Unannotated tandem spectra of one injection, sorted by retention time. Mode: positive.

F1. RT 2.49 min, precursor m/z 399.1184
115.928 3
126.024 4
223.080 4
247.915 4
397.102 5
397.176 8
399.119 100

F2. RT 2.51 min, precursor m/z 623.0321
125.962 4
269.920 4
289.929 7
290.915 4
291.924 4
329.947 4
331.943 10
351.949 9
353.946 6
393.962 20
395.958 5
413.970 14
415.966 13
455.982 17
457.978 6
475.990 20
477.985 35
478.979 4
540.003 93
541.007 9
558.015 30
623.032 100

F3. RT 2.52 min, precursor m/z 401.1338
115.926 6
133.943 3
143.004 6
156.045 3
158.094 4
181.111 3
184.049 3
217.064 3
279.066 3
280.075 3
399.117 57
399.192 4
401.134 100

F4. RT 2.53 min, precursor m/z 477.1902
117.022 3
123.049 2
125.029 2
140.043 2
147.048 2
158.096 3
167.082 4
223.070 3
239.104 2
297.119 19
318.085 2
327.063 2
332.078 2
333.077 2
369.141 4
459.176 7
460.180 4
475.202 4
477.190 100

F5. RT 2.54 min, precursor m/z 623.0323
269.921 5
287.932 4
289.930 6
290.914 4
291.924 4
329.946 4
331.944 12
333.938 4
351.950 8
353.945 4
373.954 4
393.962 22
395.959 5
413.970 15
415.965 13
455.981 18
457.979 6
475.990 22
477.985 34
478.982 4
540.003 89
541.007 11
558.015 33
623.032 100

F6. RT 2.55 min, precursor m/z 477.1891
84.993 6
139.046 8
153.104 5
158.092 6
167.080 13
171.114 5
173.023 6
181.065 5
197.032 5
213.021 5
215.036 5
222.094 5
264.047 5
275.072 7
283.097 5
297.116 31
298.118 7
317.145 5
369.143 6
383.096 6
459.182 13
460.183 8
475.120 6
475.178 6
475.224 7
477.189 100

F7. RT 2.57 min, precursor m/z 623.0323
125.962 4
269.921 4
287.934 4
289.929 6
290.915 3
329.946 4
331.943 9
351.950 7
353.945 4
373.957 4
393.963 21
413.970 14
415.965 13
455.983 17
457.978 5
475.989 19
477.985 35
478.985 4
540.004 88
541.007 11
558.015 31
559.019 4
623.032 100

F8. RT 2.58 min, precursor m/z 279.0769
92.015 27
95.027 6
108.012 59
109.016 5
110.030 4
122.042 11
124.057 100
125.060 8
155.985 47
156.987 3
186.011 36
204.023 69
205.025 5
206.020 4
213.094 21
279.076 12

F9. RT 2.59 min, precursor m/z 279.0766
92.014 27
95.026 6
107.028 4
108.012 63
109.016 3
110.028 3
122.042 9
123.048 3
124.057 100
125.060 7
155.986 42
186.011 26
204.023 54
205.026 4
213.093 20
214.097 3
279.076 11

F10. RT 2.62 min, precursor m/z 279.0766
64.999 3
92.015 28
95.026 6
107.027 3
108.012 68
109.016 5
110.028 3
122.041 10
123.048 3
124.057 100
125.060 8
155.986 50
186.011 28
204.023 61
205.025 5
213.093 22
214.095 4
279.077 11

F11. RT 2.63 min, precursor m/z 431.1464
136.033 14
140.039 7
302.149 6
309.124 6
311.100 12
371.059 5
399.113 6
429.131 6
429.199 5
429.235 7
431.147 100

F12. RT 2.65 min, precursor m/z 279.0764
92.015 26
93.021 4
95.026 5
108.012 67
109.015 5
110.028 4
122.041 9
123.049 5
124.057 100
125.043 3
125.060 7
155.986 46
186.011 27
204.023 49
205.025 3
213.093 21
279.077 10

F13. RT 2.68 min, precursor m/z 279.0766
64.999 6
81.008 4
92.014 23
93.023 5
94.034 4
95.026 5
98.944 3
103.021 5
105.036 4
107.028 5
108.013 60
109.019 5
110.027 4
117.038 6
118.036 4
120.050 47
122.040 10
124.057 100
125.062 10
155.986 45
157.983 4
165.000 3
186.011 18
204.023 57
205.028 5
213.093 18
214.100 6
279.078 7

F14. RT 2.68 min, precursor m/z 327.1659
149.069 6
163.013 7
166.059 4
189.027 4
193.077 4
199.087 4
267.104 4
267.175 7
293.180 4
307.140 5
308.142 4
312.113 13
313.114 9
314.126 6
325.116 8
325.150 35
327.165 100

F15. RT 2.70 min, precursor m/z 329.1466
95.014 3
109.032 4
110.028 4
121.032 4
144.071 3
171.125 7
191.045 4
203.085 3
271.033 4
309.153 3
311.176 3
312.112 13
313.119 12
314.123 3
327.130 6
327.167 37
329.147 100

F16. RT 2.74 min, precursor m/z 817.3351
152.992 3
163.016 2
197.056 2
431.146 2
489.226 2
491.079 2
507.237 20
508.242 7
665.265 3
666.275 2
797.309 3
799.321 9
800.331 4
801.331 2
815.321 50
817.336 100

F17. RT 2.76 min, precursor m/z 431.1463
104.074 3
109.033 2
119.054 3
121.034 3
127.010 3
130.057 2
139.053 2
143.009 2
158.096 3
173.018 7
173.107 2
184.050 6
201.058 2
225.090 3
227.106 15
228.115 2
229.078 3
239.027 4
251.084 2
253.085 3
261.039 3
261.091 3
262.089 2
268.092 5
277.097 3
305.093 2
311.100 3
333.098 3
371.130 4
429.210 5
431.146 100

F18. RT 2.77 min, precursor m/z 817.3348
275.060 2
287.061 1
333.065 1
417.141 1
431.149 2
487.211 1
489.227 2
490.227 1
505.219 1
507.238 13
508.246 3
509.245 1
637.267 3
665.255 2
709.291 1
781.312 1
797.310 1
799.328 8
800.322 2
814.325 1
815.320 25
817.336 100

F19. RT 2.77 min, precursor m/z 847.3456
128.990 2
227.108 33
228.111 3
277.084 2
305.075 2
313.105 2
385.189 2
431.144 2
432.151 3
439.185 2
459.194 2
507.234 6
537.251 7
538.247 2
545.129 4
637.275 2
644.012 3
827.328 2
829.337 8
830.359 2
844.300 2
845.331 39
847.346 100

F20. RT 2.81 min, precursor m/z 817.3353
99.011 1
139.048 1
197.060 1
197.096 1
217.062 1
253.080 1
257.051 1
259.071 1
275.061 2
309.039 1
327.167 1
335.116 1
395.060 1
402.110 1
409.152 1
417.149 1
449.219 1
489.223 1
507.240 8
508.245 1
548.235 1
594.239 1
619.255 1
637.277 2
638.278 1
644.007 1
665.267 1
709.294 1
799.324 10
800.335 3
801.332 1
814.323 1
815.320 11
817.336 100

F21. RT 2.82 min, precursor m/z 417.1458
97.070 5
117.024 5
135.048 5
153.006 5
158.093 11
158.972 6
161.071 8
163.019 6
175.002 9
184.015 6
191.005 8
193.017 32
193.095 8
195.110 8
202.022 16
205.063 5
209.011 9
211.111 7
227.037 5
229.013 20
244.078 9
247.102 6
249.120 8
252.081 5
253.086 71
262.092 100
264.087 7
271.097 10
317.087 7
319.019 6
341.107 18
356.158 5
371.131 9
379.169 5
389.143 10
415.170 12

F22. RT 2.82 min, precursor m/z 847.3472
261.035 2
261.093 2
362.141 2
387.112 2
405.113 2
449.196 2
455.221 2
507.235 2
535.232 2
537.234 2
545.124 3
565.245 2
665.261 2
667.253 2
827.318 2
829.329 6
830.379 2
844.338 3
845.331 18
847.346 100

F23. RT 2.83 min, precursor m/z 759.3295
99.011 8
117.023 4
145.022 3
157.133 6
175.146 9
187.038 4
211.039 3
229.052 17
245.046 8
247.063 6
257.050 4
258.053 4
262.091 3
275.061 100
276.067 11
293.070 10
341.109 4
355.163 3
377.156 3
395.163 3
417.163 20
418.161 3
447.209 5
449.234 6
529.150 4
721.295 4
739.303 8
756.299 8
757.312 76
759.319 9

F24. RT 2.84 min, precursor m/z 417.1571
86.062 16
93.034 15
99.010 18
109.032 30
124.967 16
150.044 14
158.970 14
161.000 16
162.014 17
176.984 16
179.046 20
191.003 29
197.112 15
202.018 21
209.013 51
211.112 50
212.991 20
227.027 30
229.015 53
247.023 18
248.130 15
251.025 16
253.090 36
262.092 100
278.001 18
279.089 15
281.119 17
291.025 18
307.019 21
319.023 15
353.120 21
385.146 18
389.137 22
399.162 18
415.151 53
415.191 37

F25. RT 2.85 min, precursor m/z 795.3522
83.050 7
84.993 5
97.068 6
99.010 11
117.024 9
131.005 6
135.037 7
137.104 7
139.120 13
141.137 4
145.022 8
157.133 22
159.003 14
163.035 7
167.117 5
175.147 13
177.016 5
187.038 4
203.144 4
229.053 18
245.049 14
247.064 21
257.051 14
262.093 4
273.047 6
275.061 100
276.065 10
291.063 4
293.071 15
315.166 5
333.180 17
417.174 5
449.236 9
473.194 6
571.241 6
607.260 4

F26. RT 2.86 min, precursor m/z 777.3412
99.011 4
117.021 8
131.006 6
145.022 10
157.021 5
157.134 13
175.148 16
213.021 4
229.053 16
245.052 11
247.064 12
257.045 9
258.054 6
262.091 4
273.047 5
275.062 100
276.066 6
277.081 4
293.076 5
319.087 4
355.164 5
372.099 4
382.101 4
417.162 9
433.093 4
449.231 5
529.155 4
774.287 5
775.322 5

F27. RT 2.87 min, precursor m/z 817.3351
145.075 1
229.052 1
259.062 1
275.060 2
325.070 1
341.106 1
409.200 1
489.229 2
490.226 1
499.150 1
507.234 6
508.248 1
622.023 1
637.273 2
665.255 1
709.299 1
797.308 1
799.327 5
800.329 2
813.297 1
814.294 1
814.331 1
815.326 14
817.335 100

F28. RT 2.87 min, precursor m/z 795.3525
83.050 11
84.994 4
99.011 15
112.991 4
117.023 8
131.006 13
135.037 7
137.104 7
139.119 12
145.021 7
153.050 4
155.116 4
157.133 20
159.003 20
167.122 4
175.145 10
177.015 6
201.053 6
227.035 3
229.052 15
247.065 16
248.067 5
257.050 16
265.078 5
273.048 4
275.061 100
276.066 13
293.073 13
297.161 3
315.167 6
333.180 17
334.184 7
433.088 4
473.195 6
589.255 4
607.261 5

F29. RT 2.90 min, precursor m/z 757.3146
96.994 4
123.087 3
135.089 3
139.050 3
271.042 3
275.058 20
276.064 4
371.121 3
380.131 3
401.135 3
409.189 3
447.208 5
507.240 8
574.217 3
622.024 3
739.299 10
740.321 3
754.367 3
755.290 5
757.312 100

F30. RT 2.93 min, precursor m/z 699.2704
187.040 3
215.037 11
275.062 6
327.166 3
333.077 4
355.162 5
356.168 5
357.176 5
401.135 3
429.203 4
489.225 20
490.228 6
501.231 5
507.236 25
508.234 6
517.225 5
519.237 100
520.241 32
521.253 4
535.236 7
536.246 3
547.238 4
549.251 7
563.230 91
564.232 25
565.237 7
697.283 10
699.278 10

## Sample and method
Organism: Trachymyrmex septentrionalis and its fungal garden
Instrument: impact HD
Study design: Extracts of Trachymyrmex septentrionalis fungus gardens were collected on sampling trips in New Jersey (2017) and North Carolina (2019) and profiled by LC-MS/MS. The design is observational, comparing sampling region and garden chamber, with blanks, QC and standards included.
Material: fungus garden
Extract: dichloromethane:methanol 2:1
Latitude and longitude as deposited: 34.59 N, 78.45 W
Project: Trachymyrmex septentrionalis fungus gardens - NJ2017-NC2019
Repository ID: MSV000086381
